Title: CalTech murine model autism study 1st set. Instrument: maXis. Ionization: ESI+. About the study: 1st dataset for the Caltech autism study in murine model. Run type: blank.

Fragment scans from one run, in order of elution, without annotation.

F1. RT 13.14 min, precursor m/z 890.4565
Product m/z	rel_int
119.083	60
145.096	43
146.000	52
184.072	97
202.876	49
245.928	77
260.911	42
287.234	43
341.308	133
498.144	58
531.165	54
552.201	62
586.169	43
627.537	999
628.541	303
629.548	211
787.591	48
836.633	45
846.459	57
854.422	82
870.476	55
872.449	220
873.449	201
874.476	68
887.496	44
887.551	61
888.531	45
890.460	153

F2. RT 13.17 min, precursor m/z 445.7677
Product m/z	rel_int
86.097	932
93.072	279
149.011	298
153.002	346
153.995	365
163.005	279
164.018	346
164.154	269
166.058	298
169.014	355
184.073	999
186.988	461
191.036	596
193.005	413
207.013	346
217.012	327
223.027	490
229.005	442
236.111	279
255.048	317
262.178	336
294.122	336
356.203	307
382.180	327
390.700	336
394.748	279
414.736	336
443.303	403

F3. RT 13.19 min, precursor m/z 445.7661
Product m/z	rel_int
86.098	595
87.090	361
125.001	786
140.987	606
142.985	351
155.983	765
163.013	648
166.066	319
177.028	446
181.026	361
184.074	999
184.904	489
189.006	531
204.993	489
209.037	319
211.049	361
214.003	425
217.033	638
225.020	542
246.953	351
256.965	361
272.038	393
296.114	330
343.650	340
357.122	330
357.672	340
382.169	861
384.173	414

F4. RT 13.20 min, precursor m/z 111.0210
Product m/z	rel_int
79.001	441
87.945	117
88.004	999
88.118	77
93.000	243
97.010	963
98.007	500
100.012	279
101.013	180
106.016	248
107.014	122
109.017	135

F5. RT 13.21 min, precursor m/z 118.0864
Product m/z	rel_int
76.932	41
118.087	999

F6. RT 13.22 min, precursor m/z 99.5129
Product m/z	rel_int
79.000	999
88.007	443
93.004	217
97.010	848
97.998	339

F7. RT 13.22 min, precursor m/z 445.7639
Product m/z	rel_int
86.097	196
125.000	543
163.014	359
166.994	169
183.033	142
184.075	999
189.005	184
197.009	278
198.999	320
203.026	281
205.013	293
211.009	154
211.027	281
221.041	142
253.055	172
256.032	199
261.045	148
267.269	184
275.061	151
278.082	166
279.069	151
382.170	495
383.172	199
384.183	154
385.164	456
388.170	181
413.799	145
432.297	145

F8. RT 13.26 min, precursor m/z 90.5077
Product m/z	rel_int
78.998	343
83.998	39
87.006	22
88.005	999
89.001	70

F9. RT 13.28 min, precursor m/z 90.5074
Product m/z	rel_int
78.999	211
79.997	40
82.995	22
83.999	129
87.005	39
88.005	999
89.002	33

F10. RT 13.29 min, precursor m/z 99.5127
Product m/z	rel_int
76.931	45
78.998	62
82.905	30
83.998	87
86.943	46
88.005	999
89.000	150
92.007	38
93.003	40
93.959	46
94.001	79
97.010	354
98.005	257

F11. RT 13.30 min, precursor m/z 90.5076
Product m/z	rel_int
77.998	44
78.999	295
79.996	47
83.998	29
85.003	40
87.004	211
88.005	999
89.004	59

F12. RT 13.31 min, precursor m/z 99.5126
Product m/z	rel_int
74.976	64
77.998	78
79.000	452
79.998	209
83.999	64
84.996	84
87.004	268
88.005	999
88.109	84
89.004	201
90.003	95
90.946	67
90.994	70
93.000	123
96.010	70
97.011	806
98.007	109

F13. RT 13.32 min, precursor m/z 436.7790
Product m/z	rel_int
83.086	25
86.097	101
87.102	31
124.998	46
137.131	21
162.947	26
163.018	78
164.019	22
169.024	26
181.024	45
184.073	43
189.009	20
258.046	23
264.267	25
334.813	21
341.241	59
367.195	999
368.198	221
369.197	56
371.187	38
385.200	24
413.786	23
416.760	24
426.809	23
434.808	25
436.778	328

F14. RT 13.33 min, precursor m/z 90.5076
Product m/z	rel_int
77.999	408
79.000	251
79.018	96
79.998	29
82.996	114
84.000	28
86.018	28
87.004	597
88.005	999
89.000	51

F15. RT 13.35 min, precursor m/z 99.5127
Product m/z	rel_int
78.000	312
78.999	149
79.998	104
84.995	97
87.006	756
88.006	999
90.010	156
91.011	132
96.010	375
97.010	884
98.004	468

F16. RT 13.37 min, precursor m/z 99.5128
Product m/z	rel_int
77.999	88
78.997	331
81.960	49
82.996	82
84.000	92
86.984	220
87.004	999
87.988	88
88.004	531
89.003	285
96.012	105
97.010	737
97.029	98
98.006	108

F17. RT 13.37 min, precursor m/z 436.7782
Product m/z	rel_int
86.097	125
124.999	67
163.016	65
184.073	43
288.915	22
341.240	36
359.247	39
367.111	21
367.194	999
368.159	20
368.197	232
369.205	69
370.195	32
371.191	27
385.203	27
436.779	487

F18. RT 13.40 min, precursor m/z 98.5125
Product m/z	rel_int
77.993	64
79.000	115
82.016	47
87.004	999
88.005	386
88.957	49
92.867	78
92.998	73
93.026	45
96.010	170
97.010	408

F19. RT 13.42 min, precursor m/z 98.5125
Product m/z	rel_int
76.999	42
78.997	68
82.995	72
86.012	72
87.005	999
87.988	53
88.004	40
90.990	70
96.009	178
97.010	70

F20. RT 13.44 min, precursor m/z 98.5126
Product m/z	rel_int
74.952	38
77.000	55
77.999	218
79.000	109
79.020	60
82.996	75
86.007	51
86.111	26
87.005	999
87.086	73
88.003	231
89.049	62
90.009	49
91.964	68
95.009	47
96.001	58
97.010	211

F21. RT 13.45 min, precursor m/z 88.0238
Product m/z	rel_int
77.002	219
78.000	432
82.996	290
86.007	999

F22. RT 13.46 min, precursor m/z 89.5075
Product m/z	rel_int
77.002	23
77.999	253
82.997	85
86.007	120
87.005	999
88.005	29

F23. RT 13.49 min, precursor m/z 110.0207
Product m/z	rel_int
77.002	25
77.999	314
82.997	112
86.007	88
87.005	999
88.005	36
90.007	41
95.012	29
96.011	232
97.010	24
98.014	102
99.013	253
99.950	61
110.020	24

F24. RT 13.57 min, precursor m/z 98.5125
Product m/z	rel_int
77.000	40
77.020	35
77.998	359
78.999	29
82.997	146
86.008	98
87.004	999
88.004	25
89.003	53
90.010	52
90.946	28
93.004	26
96.009	341
97.009	119

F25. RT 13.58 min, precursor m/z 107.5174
Product m/z	rel_int
76.989	178
77.002	299
77.998	503
78.889	140
82.015	153
83.989	242
86.008	999
87.109	108
90.947	146
93.022	146
95.015	318
95.030	204
96.010	223
96.022	210
97.950	312
99.015	210

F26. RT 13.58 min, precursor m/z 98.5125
Product m/z	rel_int
77.002	23
78.000	320
82.995	26
84.001	25
87.005	999
88.003	48
88.953	29
89.001	27
90.008	67
90.988	37
95.010	26
96.010	414
97.011	79

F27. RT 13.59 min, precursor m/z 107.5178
Product m/z	rel_int
84.016	315
84.960	245
86.005	999
88.952	219
90.904	166
91.022	263
95.011	386
96.025	280
97.007	280

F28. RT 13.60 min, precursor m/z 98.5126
Product m/z	rel_int
77.000	26
78.000	414
82.996	71
86.008	26
87.005	999
87.090	28
88.004	30
88.897	38
90.947	46
95.014	34
95.035	35
96.010	506
97.006	24

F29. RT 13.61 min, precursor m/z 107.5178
Product m/z	rel_int
77.002	270
79.022	190
84.017	202
86.007	999
88.023	202
88.951	110
93.023	147
95.014	196
96.011	184
96.938	123
98.012	159
98.945	178
104.022	74

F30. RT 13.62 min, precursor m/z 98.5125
Product m/z	rel_int
76.993	22
77.000	26
78.000	195
78.996	28
79.997	27
81.067	33
81.999	42
84.946	22
86.007	63
87.005	999
87.025	38
88.004	46
89.012	28
90.008	27
91.932	22
95.009	51
96.011	435
97.010	71
